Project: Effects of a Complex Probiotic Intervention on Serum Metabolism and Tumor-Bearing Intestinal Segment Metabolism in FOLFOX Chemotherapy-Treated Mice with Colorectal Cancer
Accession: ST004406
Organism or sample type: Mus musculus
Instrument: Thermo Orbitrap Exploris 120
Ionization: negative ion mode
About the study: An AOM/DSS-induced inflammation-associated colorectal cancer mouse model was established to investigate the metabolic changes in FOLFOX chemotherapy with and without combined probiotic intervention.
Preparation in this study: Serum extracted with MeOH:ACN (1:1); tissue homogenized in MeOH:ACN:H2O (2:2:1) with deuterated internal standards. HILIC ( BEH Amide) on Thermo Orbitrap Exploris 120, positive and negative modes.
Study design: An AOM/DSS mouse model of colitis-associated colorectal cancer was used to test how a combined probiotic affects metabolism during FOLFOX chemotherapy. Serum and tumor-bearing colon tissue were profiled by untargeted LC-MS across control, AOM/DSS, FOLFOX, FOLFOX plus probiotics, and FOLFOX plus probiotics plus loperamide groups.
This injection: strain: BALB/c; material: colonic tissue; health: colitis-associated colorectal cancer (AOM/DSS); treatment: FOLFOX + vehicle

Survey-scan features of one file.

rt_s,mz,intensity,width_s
129,119.946,3.3e5,26
129,289.082,2.4e5,3
129,462.219,2.1e5,5
129,225.926,2.1e5,21
129,227.082,2.1e5,4
129,273.108,2.0e5,3
129,336.104,1.5e5,3
129,172.994,1.5e5,7
129,399.223,1.4e5,5
129,121.944,1.3e5,21
130,201.124,7.6e5,3
130,162.939,6.1e5,29
130,363.151,2.9e5,3
130,300.155,2.4e5,5
130,259.075,1.6e5,3
130,214.007,1.4e5,3
131,129.030,1.2e6,4
131,445.189,6.1e5,4
131,86.024,6.1e5,4
131,202.987,4.9e5,9
131,231.134,4.6e5,3
131,187.009,3.4e5,9
131,222.090,2.8e5,5
131,273.065,2.3e5,6
131,336.061,2.1e5,6
131,375.151,1.4e5,3
131,141.016,1.2e6,3
131,221.092,9.9e5,4
131,306.057,8.9e5,5
131,288.083,5.0e5,4
131,328.039,4.8e5,5
131,251.103,4.3e5,3
131,142.975,2.4e5,17
131,278.054,2.4e5,4
131,344.013,2.0e5,4
131,342.058,2.0e5,4
131,153.030,1.9e5,3
131,305.056,1.8e5,3
131,566.222,1.5e5,3
131,255.046,1.5e5,36
132,160.040,1.0e6,3
132,127.001,7.2e5,17
132,204.029,5.0e5,3
132,305.073,4.6e5,4
132,302.098,4.3e5,4
133,259.012,4.1e5,3
133,393.161,3.3e5,7
133,157.025,2.9e5,18
133,330.166,2.7e5,8
133,316.187,2.1e5,5
133,496.306,2.1e5,3
133,422.057,1.3e5,4
133,167.013,3.0e5,4
133,156.004,2.4e5,63
133,400.108,1.5e5,7
134,229.007,3.2e5,11
134,101.980,1.9e5,19
135,230.996,1.0e6,3
135,410.199,2.9e5,4
135,412.215,1.9e5,5
135,98.029,1.3e5,20
135,381.227,1.3e5,6
136,530.278,7.3e5,10
136,394.161,3.0e5,5
137,261.123,2.0e5,3
137,190.071,1.8e5,3
138,222.951,3.0e5,22
138,447.190,2.8e5,3
138,206.974,2.3e5,22
138,510.186,2.1e5,3
138,159.965,1.7e5,17
138,240.035,1.4e5,34
138,260.077,7.0e5,6
138,143.991,5.0e5,18
139,296.616,3.7e5,5
139,180.027,1.3e5,12
140,351.139,8.5e5,3
140,215.027,3.5e5,3
140,568.266,3.0e5,3
140,319.113,3.0e5,5
140,212.053,2.9e5,4
140,288.039,2.2e5,3
140,310.113,1.7e5,5
140,228.027,1.4e5,4
140,220.082,1.4e6,7
140,119.034,1.3e6,6
140,280.103,7.7e5,5
140,251.103,4.4e5,4
140,544.266,2.7e5,3
140,100.040,2.5e5,8
141,231.134,3.9e5,5
141,98.027,2.9e5,3
141,384.184,2.9e5,5
141,212.023,2.8e5,3
141,225.054,2.5e5,7
141,283.093,1.6e5,5
141,365.119,1.5e5,5
141,408.130,1.5e5,5
142,242.051,1.1e6,10
142,236.078,8.1e5,4
142,179.055,7.0e5,10
142,258.074,3.6e5,4
142,215.032,3.2e5,11
142,578.345,2.6e5,3
142,299.073,2.1e5,5
142,192.052,1.7e5,4
142,217.029,1.4e5,9
142,285.093,1.7e6,4
142,222.097,9.4e5,4
142,520.266,1.5e5,3
143,597.303,1.8e5,3
143,495.271,1.8e5,4
144,550.313,2.1e5,3
144,188.082,1.8e5,5
144,253.092,1.5e5,5
144,572.297,1.3e5,7
144,595.287,6.1e5,3
144,229.032,3.2e5,4
144,251.014,2.9e5,4
144,99.006,2.6e5,18
144,503.257,2.2e5,3
144,290.067,1.4e5,9
144,302.171,1.4e5,4
145,183.015,8.5e5,7
145,546.279,8.0e5,3
145,609.276,6.1e5,3
145,562.253,5.4e5,3
145,625.249,4.9e5,3
145,134.047,3.9e5,23
145,647.231,2.4e5,3
145,631.257,1.7e5,3
145,518.227,1.6e5,3
145,581.222,1.5e5,3
145,606.288,1.5e5,3
146,522.282,1.0e6,3
146,219.977,7.0e5,14
146,381.006,1.7e5,6
146,301.979,1.7e5,12
146,203.999,4.0e5,13
146,299.005,3.6e5,11
146,283.028,3.4e5,12
146,236.991,1.8e5,14
146,510.282,1.6e5,3
146,172.957,1.4e5,35
146,286.002,1.4e5,14
146,359.013,1.3e5,5
147,496.266,5.2e5,3
147,371.192,2.7e5,5
147,158.988,1.5e5,33
148,201.087,7.0e5,4
148,75.008,6.7e5,17
148,300.038,6.5e5,7
148,358.168,4.0e5,4
148,434.188,3.1e5,5
148,464.198,2.9e5,7
148,264.083,1.9e5,4
148,379.146,1.8e5,5
148,112.040,1.6e5,48
148,343.197,1.4e5,5
148,597.302,1.3e6,3
148,262.048,1.3e6,4
148,322.060,1.2e6,4
148,351.131,1.0e6,3
148,367.105,9.7e5,3
148,201.124,8.7e5,3
148,385.160,7.0e5,4
148,411.139,6.6e5,3
148,265.022,4.4e5,4
148,204.063,4.4e5,3
148,427.117,4.1e5,3
148,309.057,3.5e5,4
148,404.061,3.3e5,4
148,349.099,3.1e5,15
148,509.118,2.6e5,3
148,325.034,2.5e5,5
148,388.085,2.3e5,3
148,449.108,2.3e5,3
148,328.077,2.0e5,4
148,165.068,1.9e5,5
148,316.150,1.9e5,7
148,344.050,1.7e5,3
148,407.036,1.5e5,3
148,420.036,1.5e5,3
148,330.166,1.5e5,3
148,356.170,1.4e5,10
149,306.082,1.2e6,4
149,249.048,1.0e6,4
149,172.061,2.6e5,14
149,222.030,1.8e5,3
149,146.045,1.8e5,5
149,125.900,1.5e5,60
149,446.090,1.4e5,3
149,260.059,1.3e5,3
150,345.079,1.3e6,3
150,364.086,7.6e5,3
150,367.061,6.7e5,3
150,380.060,4.3e5,3
150,383.034,4.0e5,3
150,464.300,2.8e5,3
150,436.086,2.6e5,3
